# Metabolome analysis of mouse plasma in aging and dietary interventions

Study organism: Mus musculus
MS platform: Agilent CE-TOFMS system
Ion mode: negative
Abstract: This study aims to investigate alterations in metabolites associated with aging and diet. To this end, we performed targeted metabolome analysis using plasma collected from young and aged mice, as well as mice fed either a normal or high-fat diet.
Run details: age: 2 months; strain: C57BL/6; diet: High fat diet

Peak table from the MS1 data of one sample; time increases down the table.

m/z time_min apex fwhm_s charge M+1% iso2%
92.426 0.13 2.1e3 4 - - -
666.025 0.14 1.7e3 281 - - -
61.683 0.15 1.5e3 5 - - -
121.734 0.15 1.5e3 5 - - -
61.518 0.17 1.7e3 5 - - -
120.319 0.18 4.9e3 5 - - -
121.176 0.18 2.4e3 5 - - -
118.540 0.18 1.7e3 11 - - -
58.847 0.20 3.9e3 5 - - -
61.655 0.22 1.5e3 4 - - -
119.866 0.23 7.9e3 5 - - -
91.004 0.23 6.8e3 446 - - -
120.747 0.23 3.2e3 5 - - -
92.147 0.24 9.7e3 5 - - -
61.217 0.24 2.4e3 15 - - -
77.023 0.24 1.5e3 17 - - -
60.184 0.25 6.6e3 29 - - -
58.598 0.25 3.4e3 5 - - -
92.616 0.25 1.6e3 5 - - -
77.997 0.26 4.3e3 8 - - -
58.803 0.26 4.2e3 7 - - -
58.571 0.26 3.3e3 4 - - -
121.176 0.27 2.4e3 4 - - -
61.619 0.27 1.5e3 7 - - -
194.984 0.28 2.9e3 14 - - -
118.085 0.28 1.9e3 7 - - -
60.936 0.29 2.4e3 5 - - -
60.622 0.30 3.6e3 4 - - -
122.041 0.30 2.8e3 5 - - -
92.548 0.32 1.9e3 7 - - -
121.349 0.33 1.9e3 5 - - -
61.482 0.33 1.8e3 4 - - -
118.819 0.33 1.6e3 6 - - -
154.999 0.34 1.7e3 6 - - -
118.781 0.34 1.7e3 5 - - -
61.642 0.34 1.7e3 8 - - -
120.383 0.35 4.6e3 6 - - -
60.732 0.35 3.1e3 6 - - -
120.933 0.35 2.6e3 5 - - -
118.889 0.35 1.6e3 5 - - -
60.754 0.36 2.8e3 5 - - -
61.445 0.37 1.9e3 4 - - -
121.702 0.37 1.5e3 4 - - -
106.022 0.38 2.4e3 21 - - -
92.162 0.39 5.1e3 6 - - -
92.269 0.39 3.4e3 6 - - -
59.716 0.40 1.2e4 7 - - -
120.716 0.42 3.0e3 5 - - -
61.131 0.42 2.6e3 5 - - -
61.363 0.42 1.9e3 8 - - -
121.727 0.42 1.4e3 6 - - -
60.093 0.43 9.7e3 6 - - -
60.727 0.43 3.0e3 7 - - -
120.754 0.43 2.9e3 3 - - -
94.992 0.43 1.6e3 17 - - -
60.288 0.44 5.4e3 3 - - -
120.275 0.44 5.3e3 7 - - -
61.391 0.44 1.9e3 6 - - -
77.993 0.45 4.3e3 7 - - -
120.978 0.45 2.4e3 5 - - -
682.025 0.45 1.4e3 11 - - -
59.983 0.46 1.4e4 6 - - -
58.933 0.47 4.6e3 7 - - -
58.687 0.47 3.9e3 7 - - -
92.526 0.47 1.8e3 5 - - -
120.447 0.48 4.1e3 5 - - -
61.272 0.48 2.1e3 7 - - -
118.287 0.48 2.0e3 11 - - -
60.117 0.51 8.7e3 5 - - -
60.809 0.51 2.8e3 7 - - -
92.163 0.54 5.5e3 7 - - -
60.854 0.54 2.6e3 9 - - -
59.980 0.55 1.4e4 4 - - -
120.243 0.55 5.4e3 12 - - -
77.993 0.55 4.3e3 6 - - -
61.263 0.55 2.1e3 5 - - -
61.491 0.55 1.8e3 5 - - -
118.142 0.56 1.8e3 7 - - -
92.133 0.57 1.1e4 19 - - -
118.578 0.57 1.8e3 7 - - -
118.104 0.58 1.9e3 6 - - -
60.166 0.62 6.6e3 5 - - -
61.090 0.62 2.9e3 7 - - -
61.733 0.62 1.5e3 5 - - -
60.229 0.63 6.0e3 9 - - -
60.369 0.63 4.8e3 6 - - -
77.996 0.64 4.3e3 15 - - -
118.604 0.64 1.9e3 8 - - -
194.984 0.65 3.4e3 33 - - -
121.779 0.65 1.4e3 3 - - -
394.978 0.67 1.6e3 21 - - -
118.679 0.68 1.8e3 4 - - -
118.477 0.69 1.9e3 9 - - -
73.028 0.69 1.4e3 17 - - -
137.043 0.71 1.9e3 3 - - -
59.950 0.72 7.3e3 7 - - -
60.800 0.72 2.8e3 6 - - -
61.701 0.74 1.6e3 5 - - -
61.468 0.75 1.8e3 6 - - -
61.592 0.75 1.6e3 9 - - -
119.962 0.76 6.7e3 7 - - -
60.094 0.77 9.7e3 19 - - -
72.991 0.77 1.4e3 4 - - -
58.830 0.78 4.2e3 5 - - -
120.984 0.79 2.4e3 6 - - -
121.407 0.79 1.9e3 3 - - -
58.972 0.81 4.1e3 4 - - -
122.041 0.81 2.8e3 8 - - -
61.728 0.81 1.4e3 7 - - -
60.873 0.82 2.5e3 4 - - -
155.000 0.82 1.8e3 13 - - -
77.025 0.83 1.5e3 15 - - -
92.133 0.84 1.1e4 12 - - -
92.219 0.84 4.2e3 11 - - -
94.992 0.85 1.6e3 17 - - -
60.167 0.86 6.4e3 9 - - -
77.993 0.86 4.2e3 15 - - -
60.773 0.87 2.9e3 7 - - -
144.991 0.87 2.5e3 6 - - -
92.627 0.87 1.6e3 7 - - -
118.705 0.88 1.7e3 4 - - -
58.692 0.91 4.0e3 6 - - -
60.623 0.91 3.4e3 5 - - -
120.703 0.91 3.1e3 7 - - -
120.524 0.92 3.7e3 4 - - -
123.994 0.93 2.2e3 13 - - -
60.185 0.95 6.5e3 21 - - -
91.035 0.96 1.8e3 16 - - -
59.896 0.98 8.0e3 5 - - -
58.568 0.98 3.1e3 7 - - -
61.090 0.98 2.9e3 7 - - -
121.625 0.98 1.6e3 3 - - -
60.406 1.00 4.5e3 5 - - -
120.448 1.00 4.0e3 3 - - -
118.642 1.01 1.7e3 7 - - -
121.574 1.01 1.5e3 7 - - -
92.448 1.02 2.3e3 17 - - -
121.414 1.02 1.8e3 5 - - -
92.583 1.02 1.6e3 6 - - -
58.968 1.03 4.6e3 6 - - -
77.994 1.03 4.4e3 17 - - -
121.234 1.04 2.1e3 4 - - -
60.374 1.05 4.6e3 11 - - -
61.564 1.05 1.6e3 6 - - -
120.742 1.06 3.0e3 6 - - -
118.148 1.06 2.0e3 4 - - -
155.004 1.06 1.6e3 6 - - -
121.856 1.06 1.4e3 7 - - -
60.167 1.07 6.6e3 15 - - -
120.486 1.07 3.9e3 5 - - -
121.452 1.08 1.8e3 5 - - -
92.426 1.10 2.4e3 6 - - -
137.048 1.10 2.3e3 65 - - -
118.357 1.10 1.9e3 5 - - -
118.857 1.10 1.5e3 7 - - -
92.147 1.11 1.0e4 7 - - -
92.191 1.11 4.8e3 36 - - -
61.090 1.11 3.1e3 5 - - -
121.176 1.11 2.4e3 7 - - -
94.992 1.11 1.5e3 6 - - -
119.989 1.12 6.1e3 9 - - -
62.029 1.12 2.6e3 8 - - -
120.844 1.13 2.5e3 5 - - -
118.250 1.13 2.0e3 4 - - -
118.553 1.13 1.7e3 6 - - -
60.121 1.14 8.4e3 10 - - -
120.760 1.14 2.8e3 5 - - -
120.409 1.15 4.3e3 9 - - -
65.998 1.15 1.4e3 21 - - -
61.482 1.17 1.7e3 4 - - -
92.527 1.18 1.9e3 6 - - -
92.639 1.18 1.6e3 5 - - -
58.696 1.20 4.1e3 5 - - -
60.600 1.20 3.5e3 7 - - -
92.314 1.20 3.3e3 7 - - -
92.162 1.21 9.2e3 6 - - -
60.185 1.21 6.5e3 7 - - -
118.363 1.21 2.0e3 9 - - -
119.835 1.22 8.1e3 11 - - -
59.779 1.24 1.0e4 7 - - -
60.673 1.24 3.2e3 4 - - -
60.149 1.25 6.9e3 12 - - -
92.493 1.25 1.9e3 3 - - -
118.394 1.25 1.8e3 7 - - -
92.404 1.26 2.5e3 3 - - -
121.856 1.27 1.4e3 7 - - -
194.984 1.28 3.2e3 10 - - -
60.347 1.30 4.9e3 7 - - -
120.371 1.30 4.6e3 4 - - -
60.501 1.31 3.7e3 7 - - -
60.845 1.31 2.8e3 7 - - -
118.851 1.32 1.6e3 8 - - -
60.094 1.34 9.4e3 7 - - -
92.163 1.35 5.7e3 5 - - -
118.800 1.35 1.7e3 5 - - -
77.993 1.36 3.6e3 5 - - -
120.236 1.37 5.8e3 9 - - -
61.090 1.37 3.1e3 5 - - -
77.022 1.37 1.6e3 11 - - -
60.121 1.38 8.5e3 5 - - -
682.023 1.38 1.6e3 69 - - -
61.112 1.40 3.1e3 5 - - -
120.882 1.40 2.6e3 7 - - -
94.992 1.40 1.5e3 19 - - -
59.653 1.41 1.4e4 4 - - -
106.021 1.42 2.2e3 20 - - -
77.995 1.44 4.6e3 44 - - -
118.597 1.45 1.7e3 8 - - -
120.333 1.49 4.6e3 5 - - -
155.004 1.49 1.7e3 39 - - -
61.373 1.50 1.9e3 5 - - -
59.983 1.51 1.5e4 13 - - -
120.173 1.51 7.5e3 27 - - -
60.166 1.52 6.6e3 10 - - -
92.314 1.52 3.1e3 4 - - -
121.394 1.52 1.9e3 6 - - -
60.582 1.53 3.6e3 5 - - -
61.345 1.53 1.9e3 5 - - -
58.865 1.54 4.1e3 5 - - -
91.035 1.54 2.5e3 10 - - -
194.989 1.55 3.2e3 5 - - -
60.909 1.55 2.5e3 4 - - -
118.028 1.55 1.9e3 5 - - -
59.698 1.57 1.2e4 6 - - -
61.870 1.57 1.4e3 4 - - -
118.680 1.59 1.6e3 9 - - -
121.356 1.60 1.9e3 3 - - -
121.625 1.62 1.5e3 5 - - -
94.989 1.62 1.4e3 5 - - -
58.937 1.63 4.5e3 5 - - -
120.658 1.64 3.1e3 5 - - -
144.996 1.65 2.8e3 114 - - -
61.601 1.65 1.7e3 4 - - -
65.999 1.65 1.4e3 19 - - -
61.113 1.66 2.7e3 3 - - -
59.829 1.67 9.7e3 5 - - -
120.211 1.67 6.2e3 7 - - -
94.995 1.67 1.5e3 9 - - -
118.604 1.70 1.7e3 5 - - -
60.627 1.71 3.6e3 7 - - -
123.993 1.71 2.1e3 10 - - -
92.191 1.72 4.5e3 5 - - -
62.037 1.72 2.5e3 4 - - -
58.910 1.73 4.0e3 5 - - -
122.032 1.73 2.8e3 11 - - -
121.381 1.73 1.9e3 6 - - -
61.523 1.73 1.7e3 5 - - -
118.325 1.74 1.9e3 5 - - -
120.205 1.76 7.0e3 9 - - -
60.918 1.76 2.4e3 4 - - -
61.623 1.76 1.6e3 4 - - -
60.130 1.77 8.4e3 5 - - -
60.736 1.77 3.0e3 4 - - -
92.571 1.77 1.8e3 7 - - -
60.257 1.79 5.5e3 9 - - -
58.968 1.79 4.4e3 5 - - -
118.934 1.79 1.7e3 6 - - -
118.965 1.79 1.7e3 14 - - -
118.680 1.79 1.6e3 3 - - -
61.546 1.80 1.7e3 3 - - -
155.000 1.80 1.7e3 11 - - -
92.215 1.81 4.4e3 5 - - -
121.143 1.81 2.7e3 5 - - -
118.591 1.81 1.8e3 7 - - -
120.351 1.82 4.7e3 6 - - -
58.812 1.82 4.1e3 8 - - -
58.669 1.82 3.9e3 6 - - -
120.741 1.82 2.9e3 7 - - -
92.538 1.82 1.8e3 10 - - -
60.166 1.83 7.1e3 10 - - -
122.037 1.83 2.7e3 9 - - -
61.182 1.83 2.4e3 6 - - -
118.142 1.83 1.9e3 6 - - -
61.391 1.84 1.9e3 4 - - -
118.831 1.84 1.7e3 7 - - -
94.992 1.84 1.6e3 17 - - -
58.616 1.85 3.7e3 10 - - -
60.863 1.85 2.6e3 13 - - -
118.186 1.85 2.1e3 10 - - -
118.464 1.85 1.9e3 10 - - -
61.418 1.85 1.8e3 4 - - -
120.275 1.86 5.9e3 9 - - -
61.113 1.86 3.0e3 9 - - -
61.701 1.86 1.5e3 5 - - -
92.163 1.87 5.5e3 8 - - -
120.588 1.87 3.6e3 5 - - -
61.509 1.87 1.8e3 5 - - -
61.674 1.87 1.6e3 11 - - -
92.408 1.89 2.6e3 7 - - -
118.870 1.89 1.5e3 7 - - -
59.983 1.90 1.5e4 8 - - -
60.483 1.90 4.1e3 9 - - -
92.133 1.91 1.0e4 8 - - -
123.989 1.91 2.2e3 10 - - -
121.330 1.91 2.1e3 5 - - -
61.090 1.92 3.1e3 26 - - -
60.691 1.92 3.1e3 7 - - -
60.117 1.93 8.3e3 6 - - -
120.179 1.93 7.2e3 6 - - -
58.915 1.93 3.9e3 5 - - -
61.372 1.93 1.8e3 5 - - -
61.527 1.93 1.7e3 8 - - -
59.864 1.94 8.7e3 6 - - -
59.887 1.94 8.0e3 8 - - -
59.950 1.94 7.1e3 4 - - -
118.603 1.94 1.9e3 3 - - -
121.676 1.94 1.5e3 6 - - -
58.656 1.95 3.7e3 6 - - -
92.649 1.95 1.7e3 9 - - -
137.048 1.97 2.2e3 13 - - -
121.625 1.99 1.6e3 5 - - -
119.956 2.00 6.6e3 3 - - -
120.492 2.00 4.0e3 7 - - -
118.054 2.00 1.8e3 6 - - -
72.994 2.00 1.4e3 60 - - -
118.844 2.01 1.7e3 7 - - -
682.028 2.01 1.5e3 4 - - -
61.505 2.02 1.8e3 5 - - -
118.927 2.03 1.7e3 7 - - -
121.651 2.03 1.6e3 6 - - -
61.692 2.03 1.5e3 6 - - -
58.723 2.05 4.3e3 4 - - -
58.968 2.05 4.1e3 10 - - -
123.993 2.05 1.9e3 12 - - -
682.020 2.05 1.5e3 7 - - -
73.028 2.05 1.4e3 7 - - -
121.599 2.06 1.7e3 5 - - -
60.185 2.08 6.7e3 49 - - -
118.514 2.08 1.8e3 7 - - -
118.464 2.10 1.9e3 3 - - -
86.003 2.10 1.7e3 28 - - -
94.992 2.10 1.6e3 13 - - -
61.752 2.10 1.6e3 5 - - -
60.211 2.11 5.9e3 7 - - -
61.172 2.11 2.3e3 5 - - -
118.889 2.11 1.6e3 6 - - -
118.749 2.11 1.6e3 7 - - -
59.653 2.12 1.3e4 5 - - -
60.266 2.12 5.7e3 11 - - -
60.442 2.12 4.1e3 3 - - -
118.933 2.12 1.7e3 6 - - -
120.415 2.13 4.4e3 7 - - -
60.483 2.13 4.2e3 5 - - -
194.984 2.13 3.2e3 87 - - -
60.759 2.14 2.8e3 5 - - -
121.240 2.14 2.1e3 9 - - -
92.142 2.15 1.1e4 7 - - -
123.989 2.15 2.3e3 10 - - -
77.023 2.15 1.7e3 5 - - -
120.191 2.16 7.1e3 5 - - -
120.632 2.16 3.2e3 3 - - -
137.048 2.19 2.1e3 11 - - -
58.941 2.21 4.7e3 5 - - -
61.273 2.21 2.1e3 5 - - -
92.582 2.21 1.7e3 11 - - -
119.822 2.22 9.3e3 5 - - -
121.137 2.22 2.7e3 7 - - -
60.148 2.24 6.8e3 9 - - -
92.163 2.24 5.7e3 9 - - -
58.830 2.26 4.1e3 6 - - -
92.622 2.26 1.5e3 5 - - -
60.248 2.28 5.8e3 3 - - -
152.060 2.28 2.4e3 5 - - -
121.285 2.28 2.2e3 5 - - -
155.004 2.28 1.7e3 34 - - -
59.941 2.29 7.7e3 5 - - -
58.741 2.29 4.0e3 5 - - -
120.562 2.29 3.4e3 7 - - -
120.237 2.30 5.8e3 7 - - -
61.090 2.30 3.1e3 15 - - -
92.426 2.30 2.4e3 4 - - -
118.648 2.30 1.8e3 5 - - -
121.811 2.30 1.6e3 7 - - -
123.989 2.32 2.2e3 9 - - -
118.528 2.32 1.8e3 5 - - -
120.333 2.33 4.9e3 5 - - -
60.573 2.33 3.7e3 9 - - -
120.371 2.35 4.7e3 4 - - -
92.302 2.35 3.2e3 5 - - -
137.044 2.35 2.1e3 7 - - -
118.092 2.35 2.0e3 7 - - -
118.844 2.35 1.6e3 9 - - -
58.972 2.36 4.4e3 11 - - -
58.759 2.38 4.2e3 7 - - -
120.729 2.38 3.1e3 7 - - -
118.255 2.39 2.0e3 7 - - -
60.094 2.40 9.4e3 13 - - -
92.163 2.43 5.6e3 3 - - -
60.628 2.43 3.4e3 5 - - -
61.327 2.43 2.0e3 5 - - -
106.022 2.44 2.1e3 25 - - -
120.473 2.45 4.0e3 5 - - -
60.696 2.45 3.1e3 6 - - -
92.191 2.46 4.8e3 47 - - -
60.745 2.46 2.9e3 6 - - -
60.841 2.46 2.8e3 7 - - -
118.009 2.46 1.8e3 7 - - -
60.673 2.48 3.1e3 7 - - -
60.723 2.48 3.0e3 6 - - -
61.109 2.48 2.7e3 9 - - -
